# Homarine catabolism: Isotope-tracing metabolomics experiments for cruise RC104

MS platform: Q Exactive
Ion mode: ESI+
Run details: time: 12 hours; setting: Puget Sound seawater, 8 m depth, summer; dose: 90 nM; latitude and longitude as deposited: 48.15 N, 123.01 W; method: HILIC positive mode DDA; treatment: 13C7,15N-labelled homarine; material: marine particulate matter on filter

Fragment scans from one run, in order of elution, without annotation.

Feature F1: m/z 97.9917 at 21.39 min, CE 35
56.966;999

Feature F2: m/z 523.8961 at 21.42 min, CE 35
272.961;999 / 386.895;159 / 290.063;158 / 166.003;156 / 485.019;143 / 438.088;142
194.828;140 / 101.019;140 / 146.064;130

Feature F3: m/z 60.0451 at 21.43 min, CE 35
60.045;999 / 60.082;8

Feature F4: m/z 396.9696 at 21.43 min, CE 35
216.845;999 / 301.988;447 / 370.898;378 / 216.005;354 / 211.000;233 / 326.887;220
192.990;192 / 372.942;170 / 234.016;159 / 193.226;157 / 115.054;155 / 118.878;151
86.882;139

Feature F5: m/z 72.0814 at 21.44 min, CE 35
72.081;999 / 55.055;205 / 57.058;65

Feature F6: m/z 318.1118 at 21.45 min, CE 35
313.106;999 / 290.090;851 / 295.096;844 / 248.044;471 / 254.033;254 / 270.064;224
272.043;187 / 288.075;175 / 272.080;173 / 230.033;148 / 219.017;134 / 318.112;101
268.049;81 / 201.007;62 / 128.056;53 / 294.937;43 / 277.086;42

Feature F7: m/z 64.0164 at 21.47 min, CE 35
56.678;999 / 61.765;983 / 59.489;933 / 59.765;856

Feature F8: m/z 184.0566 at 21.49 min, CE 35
156.008;999 / 137.997;839 / 161.041;594 / 117.051;482 / 179.024;406 / 155.007;360
161.013;343 / 135.061;334 / 136.996;329 / 136.045;319 / 118.035;309 / 143.030;224
179.051;192 / 178.933;135 / 143.049;123 / 160.923;107 / 119.988;69 / 100.025;65
179.006;61 / 178.022;60 / 120.014;54 / 72.927;52 / 184.057;48 / 154.010;48
120.033;46 / 160.822;44 / 91.073;43

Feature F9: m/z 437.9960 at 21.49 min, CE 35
274.959;999 / 89.060;229 / 256.724;199 / 344.885;195 / 377.192;193 / 296.157;167
407.288;165 / 79.922;157 / 86.998;157 / 54.991;152 / 125.110;151

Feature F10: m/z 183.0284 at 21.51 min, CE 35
155.007;999 / 136.996;821 / 178.023;506 / 160.012;308 / 154.010;46 / 136.000;44

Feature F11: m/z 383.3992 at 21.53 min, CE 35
214.269;999 / 301.993;353 / 266.958;273 / 308.936;94 / 290.922;92 / 193.134;86
151.974;69 / 147.839;69 / 121.048;68 / 210.975;65 / 59.987;63

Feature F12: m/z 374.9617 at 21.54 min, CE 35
288.058;999 / 306.068;972 / 348.916;769 / 237.955;746 / 330.904;729 / 288.076;673
185.986;634 / 259.291;622 / 144.152;614 / 51.058;584 / 124.024;575 / 191.849;566
118.950;559 / 85.932;553

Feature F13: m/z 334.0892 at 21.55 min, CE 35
288.057;999 / 306.068;711 / 214.040;527 / 301.995;185 / 214.053;176 / 311.073;121
286.042;105 / 304.052;94 / 329.085;63 / 267.009;48 / 324.080;46 / 196.883;45

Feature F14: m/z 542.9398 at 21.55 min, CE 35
291.960;999 / 350.815;715 / 250.978;699 / 158.134;691 / 260.730;672 / 279.101;668
148.100;666 / 60.999;621 / 254.167;619 / 82.885;612 / 127.020;607 / 52.011;595
201.812;595 / 156.897;589 / 138.862;589 / 142.141;577 / 52.947;573

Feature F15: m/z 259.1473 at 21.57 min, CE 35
212.976;999 / 235.992;919 / 212.989;696 / 218.897;338 / 236.005;303 / 217.159;267
218.910;247 / 209.968;246 / 230.932;240 / 212.962;210 / 253.968;205 / 235.971;195
191.958;180 / 194.979;169 / 217.994;165 / 139.149;133

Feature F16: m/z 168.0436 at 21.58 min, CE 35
145.028;999 / 102.022;789 / 120.033;686 / 122.012;301 / 163.038;298 / 140.022;156
168.044;98 / 84.012;68 / 163.020;67 / 143.048;54 / 125.038;50 / 104.002;41

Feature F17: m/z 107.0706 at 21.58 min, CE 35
91.055;999 / 79.055;908 / 70.935;559 / 69.932;408

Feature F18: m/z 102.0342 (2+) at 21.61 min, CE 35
60.958;999 / 97.008;877 / 79.019;433 / 56.966;336 / 88.024;273 / 74.061;229
120.024;226 / 74.097;111 / 67.511;82 / 76.516;78 / 78.998;77 / 90.526;58
58.066;48 / 99.532;47 / 127.374;47 / 177.422;46 / 135.884;41 / 60.057;41

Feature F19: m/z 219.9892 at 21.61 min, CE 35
161.096;999 / 196.973;408 / 170.976;134 / 178.963;100 / 203.107;67 / 152.965;65

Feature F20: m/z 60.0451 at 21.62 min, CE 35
60.045;999 / 60.082;7

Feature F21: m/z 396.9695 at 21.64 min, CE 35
216.005;999 / 192.990;680 / 211.000;623 / 234.016;565 / 370.898;456 / 226.945;445
274.959;374 / 149.889;363 / 330.897;359 / 113.876;302 / 75.002;298

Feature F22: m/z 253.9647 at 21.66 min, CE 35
212.938;999 / 230.949;973 / 248.947;373 / 253.965;108

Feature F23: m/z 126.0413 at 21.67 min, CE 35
102.022;999 / 121.015;798 / 101.025;778 / 103.026;613 / 120.033;546 / 121.036;477
119.036;356 / 85.051;261 / 75.931;111 / 81.997;95

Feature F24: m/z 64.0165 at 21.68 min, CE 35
57.391;999

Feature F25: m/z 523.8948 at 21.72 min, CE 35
216.079;999 / 272.962;729 / 301.992;459 / 216.066;449 / 380.302;255 / 278.800;204
137.914;184 / 395.863;177 / 168.837;168 / 76.004;165 / 115.956;154 / 75.993;152

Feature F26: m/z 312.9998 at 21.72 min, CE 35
91.055;999 / 176.025;854 / 158.015;638 / 289.940;533 / 304.917;420 / 149.023;385
286.906;373 / 199.041;349 / 134.999;325 / 153.009;283 / 271.930;261 / 301.992;206
181.031;204 / 287.965;165 / 158.953;126 / 86.878;125 / 284.063;123 / 148.921;120
300.048;120 / 66.911;116

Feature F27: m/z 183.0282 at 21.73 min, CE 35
155.007;999 / 136.996;834 / 178.023;494 / 160.012;306 / 154.010;52

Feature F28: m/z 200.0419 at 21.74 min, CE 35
177.026;999 / 136.000;650 / 154.010;458 / 194.987;441 / 159.016;411 / 150.977;406
176.980;364 / 132.966;171 / 152.974;138 / 176.989;114 / 74.097;102 / 158.015;96
135.995;94 / 176.951;92 / 176.025;80 / 144.934;71 / 58.044;68 / 64.004;67

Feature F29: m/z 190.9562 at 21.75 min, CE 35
190.956;999 / 117.074;52 / 116.071;46 / 82.964;34

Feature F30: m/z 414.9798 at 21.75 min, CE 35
216.141;999 / 119.086;428 / 251.980;352 / 301.982;345 / 344.885;225 / 66.998;152
72.919;150 / 72.887;146 / 271.029;138 / 181.073;137 / 151.961;133 / 297.974;124
342.340;122 / 404.984;122 / 72.983;116 / 66.069;113 / 110.856;108 / 52.023;106

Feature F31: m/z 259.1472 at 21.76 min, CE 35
212.976;999 / 235.992;948 / 212.989;679 / 220.172;438 / 236.005;437 / 230.933;283
209.968;275 / 217.159;210 / 235.971;181 / 253.969;152 / 231.174;144 / 212.966;140
230.964;133 / 184.075;119 / 159.079;113 / 231.000;110 / 106.077;105 / 114.902;105
64.897;91

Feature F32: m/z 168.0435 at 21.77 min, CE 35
145.028;999 / 102.022;787 / 120.033;672 / 163.038;365 / 122.012;274 / 140.022;156
168.044;113 / 163.020;67 / 143.048;59 / 84.012;52

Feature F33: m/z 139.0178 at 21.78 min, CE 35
56.966;999 / 134.013;300 / 116.002;230 / 97.992;138 / 61.980;115 / 61.033;82

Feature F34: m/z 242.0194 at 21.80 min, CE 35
195.988;999 / 213.999;879 / 218.966;693 / 219.004;429 / 237.015;315 / 213.989;210
194.987;194 / 236.947;171 / 236.968;165 / 212.998;162 / 151.977;81 / 150.976;80
193.869;74 / 217.970;74 / 105.885;70 / 89.025;66 / 67.014;65 / 51.940;58

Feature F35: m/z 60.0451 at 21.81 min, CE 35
60.045;999 / 60.081;7

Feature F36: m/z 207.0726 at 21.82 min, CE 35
143.030;999 / 198.971;561 / 100.025;331 / 161.041;229 / 118.035;182 / 93.922;176
179.197;164 / 53.017;161

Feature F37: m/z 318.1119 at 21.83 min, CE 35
313.106;999 / 290.090;795 / 295.096;684 / 248.044;395 / 254.033;277 / 270.064;208
272.080;168 / 230.033;155 / 288.075;125 / 268.049;114 / 272.044;112 / 318.111;99
219.017;88 / 201.007;66 / 286.059;41 / 301.979;41 / 268.945;40

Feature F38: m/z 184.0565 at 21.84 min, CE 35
156.008;999 / 137.997;935 / 161.041;685 / 179.024;493 / 117.051;426 / 135.061;396
155.007;395 / 118.035;357 / 161.014;331 / 179.051;307 / 136.045;301 / 136.996;287
143.030;224 / 161.059;187 / 178.023;112 / 154.010;104 / 143.049;104 / 120.033;100
184.057;98 / 178.934;94 / 160.924;90 / 160.013;79 / 119.988;73 / 120.014;66
57.049;44 / 119.977;43 / 119.092;41

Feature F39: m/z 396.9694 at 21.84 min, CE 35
301.981;999 / 216.006;793 / 192.990;665 / 211.000;550 / 234.015;457 / 370.899;447
239.021;432 / 326.887;395 / 194.092;236

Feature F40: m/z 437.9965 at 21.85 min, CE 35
274.960;999 / 300.940;269 / 67.100;212 / 266.178;203 / 150.027;201 / 144.811;192
67.098;189 / 204.068;187 / 422.026;185 / 177.171;182 / 73.070;177 / 117.943;172
